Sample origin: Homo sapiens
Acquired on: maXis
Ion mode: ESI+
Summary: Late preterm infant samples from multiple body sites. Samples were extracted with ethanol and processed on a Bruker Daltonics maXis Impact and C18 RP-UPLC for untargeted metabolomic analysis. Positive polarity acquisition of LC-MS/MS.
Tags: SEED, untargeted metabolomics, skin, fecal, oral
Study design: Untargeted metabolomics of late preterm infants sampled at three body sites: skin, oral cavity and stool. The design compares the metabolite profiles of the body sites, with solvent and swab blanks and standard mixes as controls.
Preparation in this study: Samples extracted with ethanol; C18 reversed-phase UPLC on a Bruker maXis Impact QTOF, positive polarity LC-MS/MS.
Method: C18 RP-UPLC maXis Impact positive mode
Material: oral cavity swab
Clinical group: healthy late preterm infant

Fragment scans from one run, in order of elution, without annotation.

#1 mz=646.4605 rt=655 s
115.076(58.1)
115.965(34.0)
117.091(64.7)
133.976(31.7)
156.991(43.8)
157.123(30.4)
174.074(41.9)
175.134(73.2)
186.125(41.4)
213.932(52.9)
231.943(92.5)
232.113(31.6)
236.949(43.1)
254.957(66.6)
313.200(36.0)
380.247(36.4)
389.251(66.7)
409.266(64.3)
438.289(61.4)
447.296(100.0)
467.314(44.3)
496.334(35.0)
505.339(72.9)
525.354(30.5)
561.369(35.2)
563.377(72.1)
621.422(98.6)
622.422(32.8)

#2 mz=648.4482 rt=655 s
115.076(3.9)
115.965(5.9)
117.092(5.9)
156.991(7.1)
174.073(7.9)
175.132(4.9)
203.094(5.7)
213.932(7.1)
215.927(3.9)
231.943(10.1)
233.938(6.2)
236.948(5.3)
249.066(4.0)
254.959(5.3)
337.107(10.6)
351.225(3.7)
380.249(4.5)
389.254(10.9)
409.272(7.7)
438.291(8.8)
438.794(3.9)
447.293(11.6)
467.312(9.2)
505.338(6.8)
525.348(4.5)
563.381(8.7)
621.417(8.8)
648.447(100.0)

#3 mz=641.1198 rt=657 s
87.046(28.0)
99.081(30.6)
115.076(45.0)
117.092(68.4)
157.124(28.8)
175.133(76.5)
233.177(45.1)
313.201(31.1)
317.174(44.2)
351.227(30.2)
371.242(30.5)
380.247(63.4)
380.747(27.7)
389.253(75.9)
409.271(52.3)
438.290(66.9)
445.277(31.7)
447.294(100.0)
448.299(28.0)
467.311(60.8)
467.812(46.0)
496.333(51.8)
505.336(66.0)
506.337(29.2)
563.379(61.5)
621.424(65.8)
638.099(27.1)
638.431(27.9)

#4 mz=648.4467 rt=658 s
117.092(6.0)
155.079(3.6)
174.074(4.1)
175.133(4.8)
186.125(2.8)
203.094(3.4)
231.943(3.1)
232.115(3.6)
249.062(2.6)
313.199(2.7)
331.213(3.1)
337.108(2.7)
351.225(3.3)
380.248(5.1)
389.251(7.5)
409.269(6.2)
438.290(6.3)
447.295(8.8)
467.313(5.6)
496.334(3.5)
505.337(8.5)
525.354(2.6)
554.375(2.9)
563.379(6.5)
564.387(3.1)
621.421(6.9)
622.427(2.9)
648.447(100.0)

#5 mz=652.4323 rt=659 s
117.091(8.6)
155.079(11.2)
174.073(23.8)
175.071(11.3)
203.094(16.5)
204.091(9.4)
209.031(12.4)
232.115(15.7)
247.048(12.9)
249.065(18.7)
261.137(14.5)
305.092(9.8)
307.104(13.2)
337.106(18.4)
365.145(12.4)
389.251(8.0)
423.188(9.9)
447.295(9.8)
481.229(10.0)
505.340(13.2)
563.378(14.3)
597.317(10.1)
621.421(18.5)
648.451(19.6)
648.782(100.0)
649.115(84.8)
649.449(42.1)
649.781(13.1)

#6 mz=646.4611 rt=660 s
117.091(58.4)
157.104(34.5)
174.073(37.9)
175.134(45.1)
186.124(36.3)
203.093(30.5)
232.117(29.2)
233.175(25.3)
261.135(28.0)
313.201(25.9)
331.212(29.8)
351.227(37.8)
371.241(30.3)
380.246(39.8)
389.254(76.1)
409.268(75.9)
409.774(32.8)
438.292(62.5)
438.794(26.8)
447.296(100.0)
467.310(49.1)
467.814(25.1)
496.334(48.4)
496.836(29.7)
505.337(81.2)
525.355(35.2)
563.380(81.2)
621.421(62.0)

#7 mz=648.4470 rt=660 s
117.092(5.4)
155.079(2.4)
174.073(3.8)
175.134(4.3)
186.126(2.8)
203.094(4.4)
232.116(4.4)
249.064(2.3)
261.136(2.5)
313.200(3.5)
331.209(2.8)
337.107(3.2)
380.250(4.8)
389.253(8.2)
409.270(5.0)
409.768(2.4)
438.290(5.2)
447.295(8.5)
467.311(4.6)
467.815(2.5)
496.334(3.7)
505.338(7.6)
525.354(3.0)
563.380(7.5)
564.384(2.4)
621.423(8.3)
622.425(3.2)
648.448(100.0)

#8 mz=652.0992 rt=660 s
155.079(5.9)
174.073(13.1)
203.093(13.2)
209.032(7.3)
232.114(10.1)
233.114(5.5)
247.049(10.2)
249.062(11.1)
261.136(8.0)
290.159(6.0)
305.095(4.8)
307.105(8.7)
337.106(10.9)
365.148(7.4)
389.252(5.0)
423.190(6.2)
447.295(5.4)
481.232(6.8)
539.277(6.8)
563.380(9.4)
597.314(6.4)
621.420(10.8)
648.108(7.3)
648.447(82.6)
648.781(100.0)
649.115(64.2)
649.453(23.6)
649.787(8.0)

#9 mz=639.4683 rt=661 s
99.080(34.4)
108.087(22.8)
115.076(23.5)
117.091(62.7)
157.105(30.4)
175.134(49.8)
186.125(26.3)
233.174(36.4)
313.202(29.4)
331.211(23.6)
351.229(36.0)
380.250(47.2)
380.750(27.6)
389.170(31.7)
389.253(85.5)
409.270(67.3)
409.770(31.9)
438.292(86.0)
438.793(42.5)
447.294(100.0)
448.299(29.2)
467.310(59.9)
467.815(35.2)
496.333(42.3)
505.339(72.8)
525.353(39.4)
563.378(56.0)
621.424(49.8)

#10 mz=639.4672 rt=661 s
99.081(25.8)
115.077(25.3)
117.092(86.6)
157.123(41.1)
175.134(62.6)
186.125(28.0)
233.175(33.4)
313.200(32.4)
331.209(25.0)
351.230(30.2)
371.244(27.1)
380.246(48.4)
380.753(26.8)
389.176(33.3)
389.253(95.7)
409.266(97.9)
438.290(67.4)
438.794(49.5)
447.294(100.0)
467.314(53.0)
467.812(32.9)
496.332(52.0)
496.835(32.4)
503.320(29.0)
505.335(76.1)
525.356(37.6)
563.379(59.1)
621.424(49.5)

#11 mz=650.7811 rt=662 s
155.079(1.7)
174.073(4.2)
175.071(2.2)
203.093(3.4)
209.031(2.8)
232.115(3.8)
247.049(2.7)
249.063(4.2)
261.137(2.0)
307.104(3.0)
337.105(3.9)
365.148(2.4)
389.255(2.1)
423.192(2.7)
447.295(3.4)
481.231(2.3)
505.338(3.5)
506.341(1.6)
539.274(2.0)
563.380(3.1)
597.318(2.5)
621.422(4.7)
622.425(2.0)
647.778(1.8)
648.112(81.5)
648.448(100.0)
648.781(63.6)
649.116(25.7)

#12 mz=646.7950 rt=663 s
117.092(61.9)
157.104(29.3)
175.134(42.2)
186.126(39.3)
203.094(24.4)
232.115(28.3)
313.200(27.4)
351.227(30.3)
371.243(29.2)
380.247(53.6)
389.254(87.4)
409.269(54.3)
409.767(29.4)
438.291(64.3)
438.790(31.7)
447.295(100.0)
448.298(26.9)
467.313(61.7)
467.812(32.0)
496.331(49.3)
496.834(25.8)
505.338(80.7)
525.356(27.4)
554.377(24.0)
563.377(75.8)
564.381(24.4)
621.423(80.3)
622.427(34.1)

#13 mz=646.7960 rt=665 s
117.092(58.9)
157.104(22.8)
175.134(49.3)
186.125(30.5)
203.095(20.5)
233.175(32.7)
313.200(29.3)
331.210(30.8)
342.222(22.8)
351.227(29.3)
371.241(32.9)
380.250(49.0)
389.253(95.3)
409.271(66.1)
409.773(24.7)
438.292(63.9)
438.792(27.9)
447.296(100.0)
467.312(67.4)
467.812(27.2)
496.332(36.5)
496.838(26.1)
505.338(77.0)
525.353(31.7)
563.380(85.2)
564.381(20.7)
621.420(78.7)
622.429(26.6)

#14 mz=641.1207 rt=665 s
108.087(24.3)
115.076(28.9)
117.092(59.9)
157.105(28.4)
157.123(32.2)
175.133(52.8)
186.126(38.1)
233.176(29.3)
313.199(32.2)
331.209(30.5)
351.226(36.6)
380.248(47.6)
389.253(90.8)
409.271(74.2)
409.773(24.0)
438.289(72.3)
438.792(30.2)
447.295(100.0)
448.295(23.2)
467.309(58.4)
467.812(25.6)
496.332(42.7)
505.338(77.6)
525.356(27.4)
525.855(23.8)
563.379(67.0)
621.421(58.4)
622.430(24.1)

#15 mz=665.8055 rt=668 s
99.082(31.4)
115.076(49.8)
117.091(58.5)
157.103(36.8)
175.135(42.7)
185.116(46.6)
186.123(49.0)
233.176(49.6)
313.200(47.8)
337.276(69.9)
365.140(35.4)
380.247(35.6)
387.237(33.1)
389.251(62.3)
409.266(37.7)
409.775(38.6)
438.288(61.4)
438.793(30.2)
447.294(68.3)
467.309(61.1)
467.814(38.2)
503.319(44.3)
505.337(100.0)
525.354(38.9)
563.378(36.2)
619.409(33.0)
621.420(51.6)
663.471(54.5)

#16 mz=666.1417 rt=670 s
115.076(48.2)
117.092(52.3)
157.122(24.1)
175.133(44.4)
186.123(34.6)
233.177(32.5)
331.213(32.5)
351.227(30.0)
371.236(25.8)
380.244(25.8)
387.240(34.0)
389.252(60.2)
409.272(35.6)
409.773(27.3)
438.289(35.4)
438.788(27.9)
445.280(27.4)
447.296(100.0)
467.314(41.5)
496.333(47.3)
503.323(24.5)
505.338(69.9)
525.352(39.0)
525.859(24.6)
561.365(27.9)
563.380(68.2)
621.418(59.0)
622.423(24.3)

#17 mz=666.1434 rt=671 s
99.081(35.7)
115.076(50.2)
117.092(69.6)
157.124(34.6)
175.135(41.8)
203.095(26.4)
313.200(36.5)
331.209(26.3)
380.247(62.5)
380.748(27.6)
389.252(88.4)
409.268(48.2)
409.772(26.6)
438.290(60.1)
438.794(28.3)
445.280(34.3)
447.297(100.0)
448.299(27.3)
467.313(56.1)
467.816(34.0)
496.332(48.7)
496.837(29.0)
503.322(32.1)
505.336(76.1)
561.366(26.2)
563.380(79.8)
564.381(27.7)
621.420(86.1)

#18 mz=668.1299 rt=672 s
99.081(4.3)
115.076(5.2)
117.091(7.9)
157.104(6.0)
175.133(5.0)
313.200(5.6)
331.212(5.3)
351.228(5.4)
371.242(4.8)
380.248(10.0)
380.746(4.1)
389.252(10.3)
409.268(15.0)
409.772(5.3)
438.290(15.0)
438.792(7.4)
447.296(15.6)
467.312(9.8)
467.814(7.9)
496.332(8.6)
505.337(11.8)
525.354(6.7)
525.856(4.0)
554.378(4.2)
563.379(10.4)
621.420(11.6)
622.425(4.1)
668.128(100.0)

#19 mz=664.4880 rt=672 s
115.076(27.4)
117.092(40.6)
157.124(26.0)
175.133(66.4)
186.125(33.1)
233.177(28.9)
313.201(26.5)
331.210(32.4)
351.227(37.8)
371.241(33.7)
380.249(52.7)
380.747(25.1)
389.252(85.3)
409.268(73.8)
409.773(29.8)
438.293(54.2)
438.795(35.3)
447.295(100.0)
467.312(64.4)
467.814(35.0)
496.331(43.7)
505.338(75.0)
506.340(24.8)
525.355(36.8)
554.381(31.6)
563.378(54.1)
564.384(23.7)
621.420(68.0)

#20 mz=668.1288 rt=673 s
115.076(4.3)
117.092(11.5)
175.133(5.8)
232.116(4.5)
313.201(5.7)
331.211(4.2)
351.226(4.4)
371.240(5.9)
380.249(9.0)
380.749(4.2)
389.252(12.0)
409.270(13.5)
409.770(5.6)
438.288(12.1)
438.792(5.3)
447.293(16.0)
467.314(10.8)
467.811(5.4)
496.334(8.4)
496.835(4.8)
505.335(14.2)
506.339(3.8)
525.352(7.2)
525.857(4.7)
563.377(12.1)
621.421(13.0)
622.420(4.5)
668.129(100.0)

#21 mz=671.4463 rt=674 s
155.081(3.0)
174.072(6.5)
175.134(3.0)
203.093(6.2)
232.113(8.3)
247.049(4.5)
249.061(6.3)
251.060(2.9)
305.091(2.6)
307.104(4.8)
365.150(5.3)
383.315(5.7)
423.193(3.4)
447.296(2.8)
481.232(3.4)
505.334(4.2)
539.275(2.9)
563.380(3.0)
597.320(3.1)
621.425(3.9)
622.430(3.2)
655.352(3.1)
667.459(7.3)
667.797(75.1)
668.128(100.0)
668.462(66.9)
668.796(15.2)
669.133(7.4)

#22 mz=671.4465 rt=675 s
99.082(1.9)
174.073(3.1)
175.070(2.2)
203.094(3.1)
209.033(2.7)
232.118(1.9)
247.048(2.7)
249.059(2.4)
261.136(2.8)
307.105(2.6)
365.151(2.8)
423.191(2.4)
447.295(2.1)
481.230(2.7)
505.337(2.2)
539.274(2.9)
563.381(2.4)
597.316(1.7)
621.424(3.6)
655.363(1.9)
667.458(6.0)
667.795(67.6)
667.910(1.6)
668.130(100.0)
668.464(63.6)
668.799(22.0)
669.130(8.0)
669.466(2.7)

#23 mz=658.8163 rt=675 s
115.076(33.6)
117.092(100.0)
157.106(27.9)
157.123(41.8)
175.134(73.9)
186.126(51.5)
233.176(47.9)
313.201(29.4)
317.173(46.9)
351.224(32.1)
371.240(43.1)
380.249(61.3)
380.751(27.0)
389.252(69.7)
409.268(96.5)
409.774(29.6)
438.291(57.1)
438.792(40.8)
447.294(96.0)
467.313(84.7)
467.811(27.8)
496.335(68.2)
496.833(31.4)
505.336(84.6)
525.348(30.7)
554.377(29.9)
563.378(46.7)
621.422(67.9)

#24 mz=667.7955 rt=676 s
117.092(4.6)
175.133(3.1)
186.125(3.1)
313.200(2.8)
331.211(2.3)
351.229(2.2)
371.242(1.9)
380.248(4.6)
389.253(4.9)
409.269(5.4)
409.772(2.4)
438.289(5.5)
438.791(3.1)
447.295(7.3)
448.296(1.9)
467.312(5.2)
467.814(2.8)
496.334(3.7)
496.833(2.0)
505.337(6.2)
506.340(2.0)
525.355(2.9)
554.375(2.4)
563.380(5.6)
564.384(1.9)
621.422(5.8)
622.426(2.0)
667.795(100.0)

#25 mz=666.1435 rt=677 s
117.092(60.7)
157.105(27.8)
175.134(39.9)
186.124(29.3)
233.176(25.0)
313.200(26.5)
331.211(22.4)
351.228(23.6)
371.241(27.3)
380.248(44.8)
380.751(22.5)
389.253(74.5)
409.269(63.7)
409.768(34.0)
438.292(69.2)
438.791(28.7)
447.295(100.0)
467.312(65.2)
467.812(32.7)
496.333(48.1)
496.834(24.6)
505.337(70.9)
525.355(34.3)
554.377(23.6)
563.377(67.8)
564.383(22.7)
621.423(81.5)
622.425(24.6)

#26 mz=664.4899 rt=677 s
117.092(59.5)
157.107(25.9)
157.121(26.9)
175.134(46.3)
186.126(42.5)
233.176(32.6)
313.201(35.4)
331.211(31.3)
351.225(39.4)
371.244(30.1)
380.250(53.1)
389.253(81.8)
409.269(78.3)
409.770(35.3)
438.290(78.3)
438.794(33.1)
447.295(100.0)
448.298(27.0)
467.313(67.5)
467.812(35.6)
496.333(51.5)
496.835(33.1)
505.337(95.0)
525.356(39.5)
554.375(26.8)
563.379(73.1)
564.383(24.9)
621.423(82.0)

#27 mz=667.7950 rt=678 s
117.092(4.2)
157.104(1.9)
175.134(3.0)
186.125(2.0)
313.200(2.8)
331.210(2.1)
351.226(2.2)
371.242(2.3)
380.248(4.8)
389.252(6.4)
409.269(5.8)
409.772(2.5)
438.290(5.9)
438.790(3.0)
447.295(8.1)
448.297(1.9)
467.312(5.5)
467.815(2.8)
496.333(3.7)
496.834(2.7)
505.336(6.4)
525.353(3.1)
554.376(2.0)
563.379(6.0)
564.383(2.0)
621.422(6.3)
622.424(2.7)
667.795(100.0)

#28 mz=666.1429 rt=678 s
117.092(58.7)
157.123(25.8)
175.133(37.3)
186.125(27.9)
233.176(22.1)
313.200(32.4)
331.211(30.9)
351.227(29.4)
371.242(26.1)
380.248(61.1)
380.750(22.3)
389.253(75.5)
409.269(68.0)
409.772(31.5)
438.291(72.7)
438.792(37.9)
447.295(100.0)
448.297(25.9)
467.312(70.7)
467.814(32.4)
496.334(58.7)
496.836(25.6)
505.337(85.7)
525.357(41.4)
554.377(22.6)
563.380(79.2)
621.422(84.6)
622.427(29.2)

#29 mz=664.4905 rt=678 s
117.092(58.7)
157.123(27.5)
175.134(46.2)
186.125(30.3)
233.175(24.9)
313.201(34.0)
331.209(35.0)
351.227(39.7)
371.243(31.0)
380.249(59.7)
380.752(25.0)
389.253(90.1)
409.269(78.0)
409.771(34.0)
438.290(62.6)
438.793(32.4)
447.295(100.0)
448.296(23.8)
467.312(62.1)
467.812(34.0)
496.334(52.9)
496.834(33.4)
505.338(81.4)
525.354(37.8)
554.375(25.0)
563.379(63.5)
621.422(86.6)
622.427(23.9)

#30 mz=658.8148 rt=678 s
115.076(29.3)
117.092(59.9)
157.105(35.7)
175.134(56.8)
186.125(23.9)
233.176(38.9)
313.201(31.9)
331.209(28.0)
351.228(29.5)
371.244(23.7)
380.248(48.3)
380.747(28.1)
389.253(79.3)
409.269(70.4)
409.771(30.0)
438.292(67.0)
438.791(32.3)
447.295(100.0)
448.294(23.7)
467.312(65.8)
467.815(27.3)
496.335(65.2)
496.837(31.4)
505.337(58.5)
525.353(28.6)
525.857(26.7)
563.378(39.1)
621.425(46.9)
